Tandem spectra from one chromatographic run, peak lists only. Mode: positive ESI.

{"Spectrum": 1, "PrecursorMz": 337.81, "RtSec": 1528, "peaks": [[320.2322, 16], [319.1758, 100], [309.1926, 5], [307.2343, 8], [306.2308, 5], [305.2921, 45], [291.2085, 23], [279.1998, 36], [277.2692, 27], [275.3397, 7], [264.9577, 11], [262.2813, 5], [249.2263, 9], [247.1794, 27], [237.1507, 7], [223.1601, 4], [221.1118, 6], [209.1539, 6]]}

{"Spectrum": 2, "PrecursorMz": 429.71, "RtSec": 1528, "peaks": [[412.2367, 9], [411.2820, 12], [402.1490, 100], [397.2979, 19], [371.2502, 4], [357.9898, 5], [354.3865, 5], [340.1049, 5], [330.8885, 3], [326.2296, 11], [317.1879, 15], [316.1636, 5], [311.2424, 25], [305.1021, 7], [302.2033, 6], [301.2252, 7]]}

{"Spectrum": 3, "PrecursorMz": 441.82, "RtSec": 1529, "peaks": [[424.3669, 19], [423.3943, 21], [409.3568, 12], [408.4607, 10], [405.3983, 5], [399.3099, 7], [395.3203, 6], [382.3698, 10], [381.4136, 20], [380.7378, 14], [367.4035, 9], [338.3232, 6], [324.9796, 6], [316.2546, 17], [315.1913, 100], [305.0582, 7], [239.2727, 5], [171.0389, 8]]}

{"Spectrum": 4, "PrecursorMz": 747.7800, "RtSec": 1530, "peaks": [[729.5916, 50], [728.5626, 100], [715.4170, 40], [714.4470, 30], [689.7430, 33], [616.4835, 35], [603.7030, 26], [601.5297, 38], [588.6078, 39], [587.7241, 33], [573.3920, 26], [518.4532, 29], [491.4498, 45], [490.5247, 77], [489.3960, 36], [477.4076, 53], [476.4034, 38], [475.3097, 30]]}

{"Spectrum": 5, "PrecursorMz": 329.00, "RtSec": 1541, "peaks": [[312.3415, 16], [311.1887, 95], [310.2187, 100], [301.2513, 9], [297.1993, 10], [296.2833, 13], [293.2874, 15], [284.2064, 27], [283.1966, 20], [269.1602, 13], [268.2856, 57], [255.0479, 19], [252.9986, 69], [251.0205, 39], [238.2829, 10], [217.0106, 8], [211.1348, 9], [116.0916, 13]]}

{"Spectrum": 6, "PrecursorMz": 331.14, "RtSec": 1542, "peaks": [[313.1729, 35], [312.2361, 19], [298.3211, 3], [286.2061, 4], [285.2231, 4], [284.1764, 4], [281.2123, 6], [273.0761, 14], [271.2410, 5], [269.2491, 4], [252.9756, 3], [206.1679, 100], [204.9267, 6], [203.2174, 4], [147.9924, 20], [108.0158, 4]]}

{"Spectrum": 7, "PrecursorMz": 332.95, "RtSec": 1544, "peaks": [[315.2023, 84], [314.2177, 52], [305.1548, 33], [303.3375, 68], [301.1605, 39], [289.2468, 19], [288.2891, 29], [287.2903, 36], [275.3060, 48], [274.1309, 19], [273.1486, 42], [272.1159, 19], [261.1887, 81], [247.0826, 48], [212.1901, 19], [207.1482, 100], [206.0967, 63], [135.0733, 20]]}

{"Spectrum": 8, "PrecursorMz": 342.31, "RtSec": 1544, "peaks": [[326.2586, 15], [325.1914, 100], [324.2718, 44], [323.2080, 84], [315.2393, 13], [311.3315, 27], [310.1373, 14], [308.9594, 28], [299.0530, 16], [298.3173, 13], [295.1619, 19], [285.2169, 18], [283.2990, 17], [275.0229, 16], [267.2760, 13], [239.0573, 15], [231.1013, 19], [229.0713, 13]]}

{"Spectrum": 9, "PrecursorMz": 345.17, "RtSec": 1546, "peaks": [[327.2677, 94], [326.2428, 79], [313.2310, 65], [312.1698, 26], [309.3054, 13], [308.3530, 11], [301.2732, 10], [300.2968, 16], [287.1490, 12], [285.2477, 14], [282.3036, 9], [273.1983, 19], [270.1838, 11], [255.2994, 12], [241.2249, 100], [240.1798, 25], [232.1124, 11], [134.8872, 9]]}

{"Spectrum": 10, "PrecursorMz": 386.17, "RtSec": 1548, "peaks": [[369.4034, 16], [368.2588, 29], [367.3130, 100], [355.3659, 13], [354.2993, 23], [353.2419, 52], [350.1205, 19], [349.1866, 21], [341.2546, 17], [339.3109, 16], [327.3326, 19], [325.1746, 22], [322.1662, 16], [301.2573, 12], [287.2319, 46], [273.1115, 44], [259.1647, 37], [217.1586, 18]]}

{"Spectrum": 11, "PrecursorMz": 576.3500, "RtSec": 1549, "peaks": [[560.4396, 7], [559.5187, 28], [558.5106, 28], [557.4736, 100], [545.6077, 11], [531.5078, 10], [530.6970, 9], [529.5183, 13], [517.5929, 15], [515.4974, 9], [503.4671, 8], [495.5012, 20], [487.3477, 9], [471.4049, 7], [455.4424, 84], [447.3812, 11], [431.3957, 8], [363.2447, 9]]}

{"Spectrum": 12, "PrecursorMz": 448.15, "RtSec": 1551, "peaks": [[430.4216, 31], [429.3627, 96], [419.1410, 17], [417.3572, 15], [416.2668, 10], [415.2742, 91], [403.3239, 26], [402.2933, 11], [401.3914, 22], [390.4808, 14], [389.3591, 100], [386.8180, 15], [385.4330, 16], [371.2521, 10], [344.2568, 29], [335.2778, 18], [321.2686, 14], [293.3013, 10]]}

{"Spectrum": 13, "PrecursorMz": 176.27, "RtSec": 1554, "peaks": [[162.1340, 3], [159.9389, 7], [159.0342, 10], [158.1656, 100], [157.1094, 100], [149.1096, 24], [147.0841, 3], [132.9117, 10], [131.1572, 9], [130.1652, 52], [121.1401, 4], [120.0210, 4], [115.9659, 45], [114.0791, 12], [111.9715, 10], [95.0797, 4], [69.9601, 9], [59.9609, 52]]}

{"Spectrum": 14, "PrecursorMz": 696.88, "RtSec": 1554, "peaks": [[414.3442, 10], [413.3571, 100], [305.2068, 19]]}

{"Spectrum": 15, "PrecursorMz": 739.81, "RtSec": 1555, "peaks": [[724.9674, 53], [722.7045, 49], [721.5149, 55], [720.6112, 100], [707.5614, 31], [706.6003, 68], [695.6587, 18], [681.6203, 20], [680.4700, 25], [678.5070, 26], [675.6233, 18], [666.4398, 18], [623.5114, 27], [577.4965, 22], [570.4973, 37], [493.4258, 24], [474.7909, 18], [451.2209, 17]]}

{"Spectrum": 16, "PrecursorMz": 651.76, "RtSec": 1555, "peaks": [[634.4832, 18], [633.3764, 40], [632.4305, 37], [619.5228, 100], [618.4718, 29], [607.2291, 10], [606.3850, 11], [604.4763, 11], [593.2761, 13], [591.4276, 15], [590.5434, 19], [577.7429, 10], [576.6290, 10], [539.2074, 18], [538.1442, 13], [505.3852, 15], [491.5309, 18], [477.5276, 16]]}

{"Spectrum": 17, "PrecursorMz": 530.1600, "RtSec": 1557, "peaks": [[513.4569, 12], [512.5146, 20], [511.4286, 45], [497.3889, 36], [485.3115, 13], [473.4398, 10], [471.3696, 31], [469.2982, 15], [454.4241, 17], [451.2707, 23], [443.4809, 12], [417.2017, 32], [411.3951, 100], [410.7496, 11], [409.4106, 18], [361.3707, 11], [359.0461, 42], [275.3103, 11]]}

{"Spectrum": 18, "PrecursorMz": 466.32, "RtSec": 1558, "peaks": [[449.4783, 12], [448.3869, 11], [447.3951, 35], [434.4619, 6], [433.4180, 100], [422.3688, 6], [421.4417, 6], [419.4637, 13], [408.1413, 5], [407.3240, 17], [405.2853, 22], [391.4649, 10], [390.4551, 10], [377.2831, 5], [375.1873, 7], [365.3012, 8], [353.0334, 10], [349.4189, 5]]}

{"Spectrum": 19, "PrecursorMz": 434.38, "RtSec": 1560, "peaks": [[417.4697, 64], [416.4009, 24], [415.4495, 38], [406.3502, 25], [405.3782, 100], [403.3388, 92], [401.2257, 26], [389.3536, 19], [387.2138, 39], [377.3352, 32], [375.2993, 61], [360.3952, 24], [359.2505, 30], [343.2870, 24], [321.0790, 29], [293.2513, 20], [262.0782, 22], [261.1370, 20]]}

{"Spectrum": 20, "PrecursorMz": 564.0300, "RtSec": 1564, "peaks": [[562.4042, 98], [546.5052, 26], [545.4293, 100], [544.5992, 52], [532.7004, 16], [531.5177, 35], [530.5128, 20], [520.9561, 17], [519.0206, 19], [505.3069, 66], [504.2523, 23], [503.2585, 27], [500.9689, 20], [451.2485, 16], [435.3177, 15], [433.3148, 26], [419.4813, 20], [281.2979, 30]]}

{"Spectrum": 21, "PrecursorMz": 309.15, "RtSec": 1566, "peaks": [[291.2117, 28], [290.1644, 28], [281.2661, 5], [280.1964, 69], [279.2291, 6], [277.2150, 73], [276.1422, 8], [264.2194, 5], [263.1514, 11], [262.1071, 100], [251.1917, 14], [250.0926, 5], [249.1922, 12], [236.1377, 13], [234.2211, 17], [190.1288, 6], [183.1784, 6], [137.1478, 35]]}

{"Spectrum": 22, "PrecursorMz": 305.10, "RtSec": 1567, "peaks": [[286.3540, 7], [278.2209, 7], [277.1094, 100], [273.2499, 3], [260.1234, 9], [259.2628, 18], [249.0717, 3], [247.1687, 6], [230.0472, 10], [226.0029, 4], [217.2000, 10], [201.0917, 5], [164.0562, 6], [148.0157, 4], [134.9301, 6]]}

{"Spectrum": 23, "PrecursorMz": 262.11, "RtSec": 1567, "peaks": [[245.1629, 80], [244.1641, 100], [243.1800, 62], [234.1057, 60], [232.9613, 58], [232.1839, 71], [219.0201, 53], [218.1806, 80], [217.1952, 83], [205.1408, 53], [203.0823, 44], [201.0131, 33], [191.1228, 84], [190.1530, 40], [174.1634, 41], [150.9964, 37], [149.9764, 83], [134.9850, 65]]}

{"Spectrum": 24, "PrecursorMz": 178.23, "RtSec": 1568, "peaks": [[163.0696, 14], [162.1186, 5], [161.0175, 43], [160.1551, 38], [159.0362, 47], [146.9268, 3], [137.1049, 100], [135.9969, 5], [132.9054, 21], [122.9425, 20], [122.0301, 10], [121.0425, 81], [119.0167, 3], [111.9611, 17], [108.0746, 19], [96.0837, 18], [81.0469, 6], [67.0790, 8]]}

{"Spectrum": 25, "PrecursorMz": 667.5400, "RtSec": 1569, "peaks": [[650.3965, 37], [649.2934, 39], [648.3809, 31], [636.5190, 22], [635.5792, 65], [634.7758, 43], [621.6606, 24], [609.4730, 17], [607.3229, 32], [593.3524, 21], [592.3210, 27], [591.0806, 17], [577.1525, 23], [555.8805, 16], [554.9766, 36], [413.3364, 20], [385.3489, 100], [305.2822, 26]]}

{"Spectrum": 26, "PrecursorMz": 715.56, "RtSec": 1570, "peaks": [[698.5885, 48], [697.5884, 56], [696.5432, 100], [695.5955, 72], [686.5627, 28], [683.6753, 25], [682.4470, 25], [670.6134, 38], [669.4542, 25], [668.4110, 33], [658.5051, 31], [657.5814, 46], [656.6793, 50], [655.4985, 48], [602.3846, 21], [599.4348, 20], [595.4109, 23], [585.6069, 25]]}

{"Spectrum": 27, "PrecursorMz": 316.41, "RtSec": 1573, "peaks": [[299.3191, 13], [297.1992, 100], [287.2331, 9], [285.2650, 10], [283.0549, 24], [282.2783, 9], [273.1511, 8], [271.2583, 16], [269.1998, 8], [259.0527, 10], [256.9545, 14], [255.2955, 12], [253.0900, 12], [247.0923, 17], [203.1387, 12], [187.0512, 36], [171.0377, 13], [134.8808, 15]]}

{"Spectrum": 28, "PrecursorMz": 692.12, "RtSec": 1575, "peaks": [[675.3746, 15], [674.5185, 14], [673.6401, 24], [672.6545, 14], [660.6314, 15], [659.5267, 40], [658.5844, 21], [645.4935, 13], [633.4622, 14], [579.4338, 13], [571.6064, 37], [545.5350, 17], [525.4071, 13], [463.4340, 14], [449.4429, 15], [435.3068, 15], [413.3074, 100], [301.1639, 16]]}

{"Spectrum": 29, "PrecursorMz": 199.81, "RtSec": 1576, "peaks": [[189.8974, 9], [183.0956, 37], [182.1235, 43], [181.0011, 100], [171.1763, 80], [166.9009, 67], [164.9722, 10], [158.0589, 41], [157.0819, 56], [156.1530, 47], [154.9819, 37], [152.9274, 72], [145.1540, 19], [132.1447, 46], [131.0303, 23], [129.9630, 17], [111.0657, 94], [97.9239, 20]]}

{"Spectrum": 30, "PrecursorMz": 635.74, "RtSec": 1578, "peaks": [[618.3765, 45], [617.4199, 100], [616.5613, 51], [603.5665, 81], [602.6310, 50], [589.4869, 40], [588.4257, 25], [577.3756, 28], [575.4086, 56], [574.3151, 36], [523.2623, 26], [505.5023, 23], [499.5618, 45], [489.4461, 34], [463.4090, 22], [462.4325, 22], [433.4284, 21], [357.3064, 28]]}

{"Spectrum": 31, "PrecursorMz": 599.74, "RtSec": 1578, "peaks": [[582.4973, 46], [581.3671, 87], [580.5861, 63], [567.4130, 84], [566.4233, 47], [562.6163, 23], [555.5666, 25], [554.6281, 21], [553.6019, 33], [552.2774, 31], [541.4108, 30], [539.3711, 32], [538.2912, 23], [525.5500, 20], [487.3187, 34], [436.2032, 100], [435.3283, 40], [410.3357, 21]]}

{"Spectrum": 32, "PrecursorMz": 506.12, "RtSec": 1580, "peaks": [[496.8464, 27], [489.4160, 37], [488.2426, 51], [487.3984, 56], [475.4348, 43], [474.3877, 45], [473.3386, 100], [462.4064, 32], [459.3488, 27], [447.3601, 53], [445.3470, 40], [430.4147, 39], [421.2520, 47], [394.3853, 20], [393.3272, 45], [381.3495, 21], [305.2086, 30], [223.0967, 27]]}

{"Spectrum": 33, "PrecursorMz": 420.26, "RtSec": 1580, "peaks": [[402.3291, 10], [401.2614, 34], [391.3042, 10], [389.3201, 7], [388.2246, 17], [387.2538, 100], [375.3073, 11], [373.2058, 9], [361.2833, 31], [359.2120, 18], [345.1594, 19], [344.3153, 20], [331.2204, 7], [321.1775, 7], [307.1580, 11], [294.2472, 9], [293.1414, 43], [274.9212, 14]]}

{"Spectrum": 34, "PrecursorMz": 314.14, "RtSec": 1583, "peaks": [[297.2503, 100], [296.2331, 46], [295.0671, 51], [283.0565, 34], [281.1616, 33], [278.2625, 16], [271.2009, 30], [270.2833, 21], [269.1972, 57], [266.2224, 15], [255.0990, 39], [254.2078, 37], [253.0655, 17], [247.2019, 21], [203.0276, 15], [201.0953, 17], [181.0604, 32], [134.8581, 50]]}

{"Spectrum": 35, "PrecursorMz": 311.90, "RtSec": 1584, "peaks": [[295.1396, 9], [294.1425, 33], [293.1552, 38], [283.3004, 11], [280.0736, 40], [279.1538, 100], [268.0066, 11], [265.2473, 12], [253.1395, 29], [252.2876, 19], [251.1174, 39], [249.2892, 9], [237.1261, 17], [223.1811, 15], [222.1271, 8], [200.0603, 16], [153.1425, 14], [142.9331, 18]]}

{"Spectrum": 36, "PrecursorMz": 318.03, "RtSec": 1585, "peaks": [[301.0857, 26], [300.1453, 39], [299.1852, 88], [288.3452, 29], [287.1782, 87], [285.1602, 44], [275.1677, 37], [273.9883, 60], [261.2606, 100], [259.1034, 79], [257.0989, 25], [249.2866, 26], [217.2403, 26], [205.2327, 35], [200.0367, 25], [191.0330, 38], [167.0499, 27], [135.0633, 53]]}

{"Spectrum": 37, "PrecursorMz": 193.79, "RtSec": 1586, "peaks": [[177.0926, 6], [175.9510, 14], [175.0570, 44], [170.1248, 4], [165.1917, 7], [162.0224, 6], [160.9471, 8], [149.9525, 7], [148.9421, 18], [147.0281, 7], [136.0765, 7], [134.9110, 100], [133.1162, 10], [117.0649, 4]]}

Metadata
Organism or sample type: Mus musculus
Mass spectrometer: LTQ FT
Material: abdomen tissue section
Dataset: mouse embryo tissue section nanoDESI data dependent collection
